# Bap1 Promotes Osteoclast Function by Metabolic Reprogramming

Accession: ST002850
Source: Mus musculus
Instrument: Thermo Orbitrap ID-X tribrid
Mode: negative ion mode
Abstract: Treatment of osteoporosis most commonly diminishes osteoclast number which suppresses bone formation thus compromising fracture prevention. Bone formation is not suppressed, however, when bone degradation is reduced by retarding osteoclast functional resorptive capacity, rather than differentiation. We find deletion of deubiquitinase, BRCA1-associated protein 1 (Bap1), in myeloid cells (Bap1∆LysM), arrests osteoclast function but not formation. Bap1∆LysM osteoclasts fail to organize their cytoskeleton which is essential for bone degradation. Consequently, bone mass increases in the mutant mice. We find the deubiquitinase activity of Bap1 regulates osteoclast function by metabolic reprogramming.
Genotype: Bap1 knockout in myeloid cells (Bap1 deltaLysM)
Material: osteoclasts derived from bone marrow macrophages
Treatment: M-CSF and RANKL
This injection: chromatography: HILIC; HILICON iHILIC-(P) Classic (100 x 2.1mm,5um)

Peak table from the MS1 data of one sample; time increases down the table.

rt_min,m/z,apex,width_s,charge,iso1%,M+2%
5.13,194.968,4.6e3,18,-,-,-
5.13,384.083,4.3e3,7,-,-,-
5.13,110.993,3.5e3,16,-,-,-
5.13,320.092,2.8e3,10,-,-,-
5.13,496.079,2.8e3,7,-,-,-
5.13,189.962,2.3e3,14,-,-,-
5.13,157.087,2.1e3,30,-,-,-
5.13,110.974,2.1e3,12,-,-,-
5.16,264.934,3.8e4,18,-,-,-
5.16,188.963,2.9e4,21,-,-,-
5.16,470.908,2.6e4,11,1,10,-
5.16,244.960,2.0e4,14,-,-,-
5.16,342.911,7.9e3,10,-,-,-
5.16,173.981,6.5e3,17,-,-,-
5.16,146.962,5.0e3,9,-,-,-
5.16,212.933,2.9e3,12,-,-,-
5.16,282.065,2.3e3,10,-,-,-
5.16,208.962,2.2e3,12,-,-,-
5.16,83.014,1.9e3,26,-,-,-
5.16,229.083,1.8e3,12,-,-,-
5.16,265.933,1.6e3,11,-,-,-
5.19,322.073,1.1e4,16,-,-,-
5.19,468.943,9.5e3,12,-,-,-
5.19,356.951,8.8e3,11,-,-,-
5.19,222.984,8.7e3,12,-,-,-
5.19,468.947,6.8e3,12,-,-,-
5.19,436.895,5.6e3,11,-,-,-
5.19,222.971,5.5e3,11,-,-,-
5.19,110.977,4.6e3,5,-,-,-
5.19,118.951,4.3e3,19,-,-,-
5.19,154.992,3.4e3,12,-,-,-
5.19,548.890,2.6e3,11,-,-,-
5.19,402.922,2.5e3,11,-,-,-
5.19,78.962,2.4e3,9,-,-,-
5.19,78.954,2.4e3,11,-,-,-
5.19,301.050,2.3e3,14,-,-,-
5.19,110.957,1.7e3,11,-,-,-
5.22,318.077,3.7e4,12,1,12,-
5.22,196.895,2.5e4,11,-,-,-
5.22,78.960,2.4e4,18,-,-,-
5.22,158.046,2.4e4,11,-,-,-
5.22,110.989,1.5e4,14,-,-,-
5.22,158.534,6.8e3,12,-,-,-
5.22,78.961,5.8e3,16,-,-,-
5.22,164.039,4.3e3,14,-,-,-
5.22,492.894,2.5e3,7,-,-,-
5.22,548.882,2.4e3,7,-,-,-
5.22,222.988,2.4e3,7,-,-,-
5.22,158.925,1.9e3,12,-,-,-
5.22,172.941,1.6e3,11,-,-,-
5.25,634.074,2.4e4,9,1,17,-
5.25,110.988,1.5e4,18,-,-,-
5.25,746.056,6.5e3,9,-,-,-
5.25,346.054,5.4e3,11,-,-,-
5.25,436.891,4.5e3,14,-,-,-
5.25,514.912,3.7e3,11,-,-,-
5.25,635.068,3.2e3,7,-,-,-
5.28,316.531,3.9e4,9,2,20,-
5.28,96.977,1.1e4,7,-,-,-
5.28,159.030,1.0e4,12,-,-,-
5.28,346.056,8.5e3,12,-,-,-
5.28,746.068,7.6e3,11,-,-,-
5.28,132.967,6.9e3,16,-,-,-
5.28,241.012,5.8e3,9,-,-,-
5.28,368.075,5.7e3,7,-,-,-
5.28,386.918,2.9e3,12,-,-,-
5.28,170.952,2.8e3,16,-,-,-
5.28,116.959,2.6e3,14,-,-,-
5.28,343.994,2.0e3,9,-,-,-
5.28,315.029,2.0e3,9,-,-,-
5.31,93.009,2.6e4,12,-,-,-
5.31,85.030,1.6e4,13,-,-,-
5.31,342.912,1.1e4,9,-,-,-
5.31,211.911,6.3e3,11,-,-,-
5.31,351.069,4.8e3,9,-,-,-
5.31,194.900,4.4e3,7,-,-,-
5.31,156.936,3.0e3,12,-,-,-
5.31,283.944,2.7e3,18,-,-,-
5.31,321.059,2.5e3,12,-,-,-
5.31,284.949,1.7e3,14,-,-,-
5.34,234.044,1.3e4,9,-,-,-
5.34,266.940,9.6e3,11,-,-,-
5.34,197.895,8.3e3,9,-,-,-
5.34,288.888,8.0e3,9,-,-,-
5.34,178.884,7.1e3,9,-,-,-
5.34,117.929,6.4e3,11,-,-,-
5.34,143.556,3.9e3,7,-,-,-
5.34,154.947,3.2e3,11,-,-,-
5.34,208.916,3.0e3,11,-,-,-
5.34,369.088,3.0e3,7,-,-,-
5.34,180.900,2.5e3,7,-,-,-
5.34,357.089,2.3e3,14,-,-,-
5.34,305.045,1.9e3,18,-,-,-
5.34,101.036,1.9e3,12,-,-,-
5.34,194.059,1.8e3,11,-,-,-
5.34,239.140,1.7e3,13,-,-,-
5.37,89.024,4.0e4,14,1,5,-
5.37,194.906,3.8e4,7,-,-,-
5.37,101.024,3.3e4,12,-,-,-
5.37,291.049,2.1e4,7,-,-,-
5.37,236.000,2.0e4,5,-,-,-
5.37,179.056,1.6e4,7,-,-,-
5.37,168.007,1.4e4,7,-,-,-
5.37,71.014,1.3e4,14,-,-,-
5.37,131.035,1.1e4,11,-,-,-
5.37,134.894,8.7e3,18,-,-,-
5.37,190.018,8.1e3,9,-,-,-
5.37,99.926,7.9e3,12,-,-,-
5.37,167.046,4.6e3,9,-,-,-
5.37,272.089,3.9e3,9,-,-,-
5.37,136.892,2.7e3,12,-,-,-
5.40,334.072,3.0e4,9,1,10,-
5.40,486.028,4.5e3,9,-,-,-
5.40,367.107,3.1e3,7,-,-,-
5.40,736.052,2.6e3,9,-,-,-
5.43,166.532,3.9e3,9,-,-,-
5.43,146.046,2.5e3,12,-,-,-
5.46,271.004,2.4e4,11,-,-,-
5.46,123.976,5.3e3,10,-,-,-
5.46,521.037,5.2e3,12,-,-,-
5.46,363.096,5.0e3,12,-,-,-
5.46,123.983,2.1e3,10,-,-,-
5.49,81.953,3.5e4,16,-,-,-
5.49,124.015,9.7e3,14,-,-,-
5.49,488.116,9.2e3,9,-,-,-
5.49,488.110,8.8e3,10,-,-,-
5.49,69.341,8.1e3,9,-,-,-
5.49,363.099,7.8e3,14,-,-,-
5.49,374.038,7.1e3,10,-,-,-
5.49,173.093,6.4e3,12,-,-,-
5.49,364.090,4.8e3,11,-,-,-
5.49,123.595,3.5e3,12,-,-,-
5.49,80.957,2.3e3,12,-,-,-
5.49,83.233,2.1e3,7,-,-,-
5.49,93.973,1.4e3,18,-,-,-
5.52,500.052,3.3e4,10,-,-,-
5.52,250.021,7.8e3,14,-,-,-
5.52,503.046,6.1e3,10,-,-,-
5.52,69.342,5.0e3,9,-,-,-
5.52,646.052,4.3e3,10,-,-,-
5.52,108.977,3.6e3,10,-,-,-
5.52,168.043,3.3e3,9,-,-,-
5.52,69.341,2.7e3,9,-,-,-
5.52,114.028,1.6e3,11,-,-,-
5.54,79.957,2.1e4,14,-,-,-
5.54,124.019,1.2e4,10,-,-,-
5.54,124.014,1.1e4,14,-,-,-
5.54,124.000,7.2e3,5,-,-,-
5.54,628.061,6.4e3,7,-,-,-
5.54,521.030,5.4e3,10,-,-,-
5.54,123.975,5.3e3,14,-,-,-
5.54,81.962,4.8e3,14,-,-,-
5.54,123.965,4.7e3,9,-,-,-
5.54,128.007,4.4e3,14,-,-,-
5.54,69.342,4.3e3,10,-,-,-
5.54,124.023,4.3e3,10,-,-,-
5.54,123.973,4.1e3,12,-,-,-
5.54,124.422,4.1e3,14,-,-,-
5.54,123.923,2.5e3,14,-,-,-
5.54,374.034,2.4e3,14,-,-,-
5.57,110.985,3.9e4,14,-,-,-
5.57,874.102,7.0e3,10,-,-,-
5.57,249.031,5.6e3,10,-,-,-
5.60,125.004,3.4e4,15,1,15,-
5.63,179.055,2.7e4,7,-,-,-
5.63,271.005,2.4e4,10,-,-,-
5.63,171.041,2.2e4,12,-,-,-
5.63,164.000,1.1e4,21,-,-,-
5.63,260.023,6.1e3,10,-,-,-
5.66,304.071,3.9e4,7,-,-,-
5.66,134.047,3.8e4,9,1,5,-
5.66,88.040,2.5e4,10,-,-,-
5.66,96.977,1.7e4,10,-,-,-
5.66,126.905,1.5e4,57,-,-,-
5.66,493.052,1.5e4,7,-,-,-
5.66,185.082,9.3e3,8,-,-,-
5.66,98.967,8.6e3,19,-,-,-
5.66,253.217,8.5e3,15,-,-,-
5.66,249.055,7.9e3,8,-,-,-
5.66,335.095,7.7e3,9,-,-,-
5.66,207.990,7.5e3,7,-,-,-
5.66,241.217,7.3e3,17,-,-,-
5.66,125.035,6.9e3,12,-,-,-
5.66,269.249,6.5e3,14,-,-,-
5.66,77.014,5.1e3,8,-,-,-
5.66,239.140,5.0e3,10,-,-,-
5.66,286.060,4.4e3,10,-,-,-
5.66,113.061,4.3e3,40,-,-,-
5.66,136.077,3.7e3,12,-,-,-
5.66,133.041,2.7e3,19,-,-,-
5.66,120.045,2.4e3,15,-,-,-
5.69,93.009,3.9e4,14,-,-,-
5.69,98.025,3.9e4,15,-,-,-
5.69,173.496,3.5e4,10,-,-,-
5.69,293.176,3.3e4,12,1,21,-
5.69,155.002,3.2e4,27,-,-,-
5.69,161.045,3.0e4,12,-,-,-
5.69,130.087,2.8e4,35,-,-,-
5.69,143.035,2.6e4,15,-,-,-
5.69,308.099,2.5e4,10,1,17,-
5.69,91.030,2.4e4,24,-,-,-
5.69,75.009,2.3e4,27,-,-,-
5.69,281.249,2.2e4,10,1,24,-
5.69,86.515,2.1e4,8,-,-,-
5.69,178.051,2.1e4,27,-,-,-
5.69,80.965,2.0e4,40,-,-,-
5.69,114.936,1.8e4,49,-,-,-
5.69,266.088,1.8e4,8,-,-,-
5.69,88.004,1.7e4,29,-,-,-
5.69,86.514,1.6e4,10,-,-,-
5.69,119.035,1.6e4,10,-,-,-
5.69,424.033,1.5e4,8,-,-,-
5.69,91.040,1.5e4,19,-,-,-
5.69,77.014,1.3e4,5,-,-,-
5.69,82.041,1.3e4,15,-,-,-
5.69,239.077,1.2e4,7,-,-,-
5.69,152.002,1.2e4,10,-,-,-
5.69,445.982,1.2e4,8,-,-,-
5.69,100.986,1.1e4,15,-,-,-
5.69,458.049,1.1e4,7,-,-,-
5.69,175.047,9.8e3,8,-,-,-
5.69,106.041,9.3e3,8,-,-,-
5.69,170.997,8.7e3,17,-,-,-
5.69,164.072,8.4e3,14,-,-,-
5.69,110.025,8.4e3,8,-,-,-
5.69,305.045,8.0e3,7,-,-,-
5.69,92.022,8.0e3,10,-,-,-
5.69,269.212,6.9e3,19,-,-,-
5.69,237.125,6.8e3,17,-,-,-
5.69,270.813,6.5e3,12,-,-,-
5.69,141.021,5.9e3,10,-,-,-
5.69,146.025,5.7e3,20,-,-,-
5.69,372.052,5.6e3,7,-,-,-
5.69,107.025,5.2e3,24,-,-,-
5.69,86.025,5.2e3,19,-,-,-
5.69,130.041,5.1e3,12,-,-,-
5.69,156.946,5.1e3,15,-,-,-
5.69,211.001,4.5e3,7,-,-,-
5.69,85.004,4.5e3,10,-,-,-
5.69,129.030,3.9e3,12,-,-,-
5.69,169.087,3.9e3,14,-,-,-
5.69,156.030,3.9e3,15,-,-,-
5.69,202.079,2.2e3,8,-,-,-
5.71,83.025,3.9e4,35,-,-,-
5.71,101.024,3.3e4,17,-,-,-
5.71,113.024,2.4e4,14,-,-,-
5.71,818.128,2.3e4,8,-,-,-
5.71,227.202,1.2e4,15,-,-,-
5.71,172.025,1.1e4,10,-,-,-
5.71,94.982,1.0e4,10,-,-,-
5.71,222.062,1.0e4,8,-,-,-
5.71,279.233,9.6e3,17,-,-,-
5.71,715.104,7.6e3,7,-,-,-
5.71,187.098,6.4e3,15,-,-,-
5.71,346.082,5.6e3,10,-,-,-
5.71,94.030,5.1e3,12,-,-,-
5.71,297.244,4.8e3,10,-,-,-
5.71,122.025,4.4e3,10,-,-,-
5.71,205.160,4.0e3,17,-,-,-
5.71,69.009,3.7e3,17,-,-,-
5.71,173.045,3.6e3,10,-,-,-
5.71,242.052,3.6e3,10,-,-,-
5.71,246.018,3.4e3,22,-,-,-
5.71,132.020,2.5e3,33,-,-,-
5.74,449.108,3.5e4,8,1,19,-
5.74,123.902,2.8e4,26,-,-,-
5.74,250.039,2.8e4,10,-,-,-
5.74,87.009,2.0e4,43,-,-,-
5.74,145.014,1.6e4,10,-,-,-
5.74,796.172,9.6e3,8,-,-,-
5.74,293.045,7.6e3,10,-,-,-
5.74,199.170,7.5e3,14,-,-,-
5.74,74.991,6.6e3,20,-,-,-
5.74,175.025,6.5e3,9,-,-,-
5.74,68.014,6.2e3,26,-,-,-
5.74,137.036,6.1e3,56,-,-,-
5.74,136.040,5.9e3,58,-,-,-
5.74,169.098,5.5e3,15,-,-,-
5.74,173.082,5.3e3,14,-,-,-
5.74,96.985,5.2e3,26,-,-,-
5.74,171.066,4.7e3,10,-,-,-
5.74,220.028,4.7e3,7,-,-,-
5.74,228.064,4.7e3,7,-,-,-
5.74,140.986,4.6e3,12,-,-,-
5.74,125.024,4.6e3,22,-,-,-
5.74,104.025,2.9e3,26,-,-,-
5.77,95.980,2.4e4,27,-,-,-
5.77,130.051,2.2e4,12,-,-,-
5.77,116.035,1.9e4,20,-,-,-
5.77,649.197,1.8e4,7,-,-,-
5.77,194.906,1.2e4,10,-,-,-
5.77,221.155,3.5e3,27,-,-,-
5.80,493.111,3.3e4,7,-,-,-
5.80,653.142,3.2e4,7,-,-,-
5.80,271.061,6.9e3,7,-,-,-
5.80,173.003,4.4e3,10,-,-,-
5.80,137.024,2.5e3,42,-,-,-
5.80,175.061,1.8e3,24,-,-,-
5.83,154.062,3.9e4,5,-,-,-
5.83,168.028,3.9e4,10,-,-,-
5.83,89.025,2.6e4,10,-,-,-
5.83,257.078,1.7e4,9,-,-,-
5.83,653.134,1.6e4,10,-,-,-
5.83,146.041,8.1e3,7,-,-,-
5.83,144.067,4.8e3,24,-,-,-
5.83,184.002,3.3e3,10,-,-,-
5.83,143.108,2.7e3,50,-,-,-
5.86,88.041,3.2e4,10,-,-,-
5.86,272.089,2.2e4,10,-,-,-
5.86,315.081,2.0e4,9,-,-,-
5.86,147.043,1.8e4,10,-,-,-
5.86,146.051,1.6e4,9,-,-,-
5.86,613.163,1.5e4,7,-,-,-
5.86,431.093,1.4e4,10,1,22,-
5.86,328.058,9.9e3,9,-,-,-
5.86,76.519,4.6e3,9,-,-,-
5.86,153.532,3.7e3,9,-,-,-
5.86,305.018,3.6e3,7,-,-,-
5.86,76.520,3.6e3,9,-,-,-
5.86,267.072,3.4e3,16,-,-,-
5.89,148.050,3.7e4,10,-,-,-
5.89,146.050,2.0e4,12,-,-,-
5.89,408.184,8.2e3,7,-,-,-
5.89,694.253,7.9e3,9,-,-,-
5.89,299.098,7.9e3,5,-,-,-
5.89,146.053,7.7e3,10,-,-,-
5.89,146.058,7.0e3,7,-,-,-
5.89,156.066,3.8e3,33,-,-,-
5.89,101.036,3.3e3,21,-,-,-
5.89,155.071,3.0e3,17,-,-,-
5.89,157.050,2.6e3,67,-,-,-
5.89,254.078,2.5e3,12,-,-,-
5.89,357.134,2.2e3,12,-,-,-
5.89,151.040,1.8e3,28,-,-,-
5.91,563.175,9.8e3,10,-,-,-
5.91,563.182,9.6e3,12,-,-,-
5.91,665.282,8.8e3,9,-,-,-
5.91,146.052,6.5e3,12,-,-,-
5.91,568.211,6.4e3,7,-,-,-
5.91,93.046,6.0e3,16,-,-,-
5.91,231.063,5.8e3,10,-,-,-
5.91,381.109,5.8e3,12,-,-,-
5.91,277.116,4.6e3,9,-,-,-
5.91,141.021,4.3e3,10,-,-,-
5.91,411.164,4.3e3,5,-,-,-
5.91,89.037,4.0e3,10,-,-,-
5.91,146.038,3.1e3,9,-,-,-
5.91,341.150,2.2e3,10,-,-,-
5.94,112.052,4.0e4,21,-,-,-
5.94,152.996,3.5e4,7,-,-,-
5.94,316.040,2.0e4,10,-,-,-
5.94,365.114,2.0e4,10,-,-,-
5.94,665.291,1.8e4,9,1,22,-
5.94,181.027,1.6e4,9,-,-,-
5.94,88.042,1.5e4,10,-,-,-
5.94,261.132,1.5e4,7,-,-,-
5.94,130.065,1.4e4,10,-,-,-
5.94,131.059,1.3e4,10,-,-,-
5.94,173.497,1.2e4,21,-,-,-
5.94,130.066,7.9e3,9,-,-,-
5.94,88.043,7.1e3,7,-,-,-
5.94,130.059,7.1e3,10,-,-,-
5.94,633.082,6.9e3,12,-,-,-
5.94,796.363,5.3e3,7,-,-,-
5.94,660.255,5.1e3,7,-,-,-
5.94,283.114,3.3e3,9,-,-,-
5.94,100.004,3.1e3,12,-,-,-
5.94,203.104,2.0e3,10,-,-,-
5.94,404.058,2.0e3,9,-,-,-
5.97,316.117,2.1e4,10,-,-,-
5.97,174.040,2.0e4,7,-,-,-
5.97,299.102,1.7e4,9,-,-,-
5.97,226.049,1.4e4,10,-,-,-
5.97,633.090,1.4e4,9,-,-,-
5.97,243.063,8.4e3,9,-,-,-
5.97,302.101,8.4e3,10,-,-,-
5.97,112.040,8.2e3,9,-,-,-
5.97,151.018,7.0e3,7,-,-,-
5.97,110.008,6.9e3,10,-,-,-
5.97,125.001,6.5e3,10,-,-,-
5.97,241.072,6.3e3,9,-,-,-
5.97,323.029,5.4e3,10,-,-,-
5.97,239.082,4.3e3,7,-,-,-
5.97,428.111,3.9e3,7,-,-,-
5.97,627.257,3.7e3,7,-,-,-
5.97,316.542,3.6e3,9,-,-,-
5.97,110.072,3.2e3,12,-,-,-
5.97,292.073,3.1e3,9,-,-,-
5.97,171.011,3.0e3,10,-,-,-
5.97,130.067,3.0e3,9,-,-,-
5.97,370.152,2.6e3,7,-,-,-
5.97,200.057,2.6e3,7,-,-,-
6.00,93.009,3.1e4,11,-,-,-
6.00,130.087,2.0e4,9,-,-,-
6.00,365.116,1.9e4,9,-,-,-
6.00,91.030,1.7e4,7,-,-,-
6.00,309.040,9.3e3,12,-,-,-
6.00,261.073,8.7e3,7,-,-,-
6.00,152.044,8.1e3,10,-,-,-
6.00,381.112,6.4e3,9,-,-,-
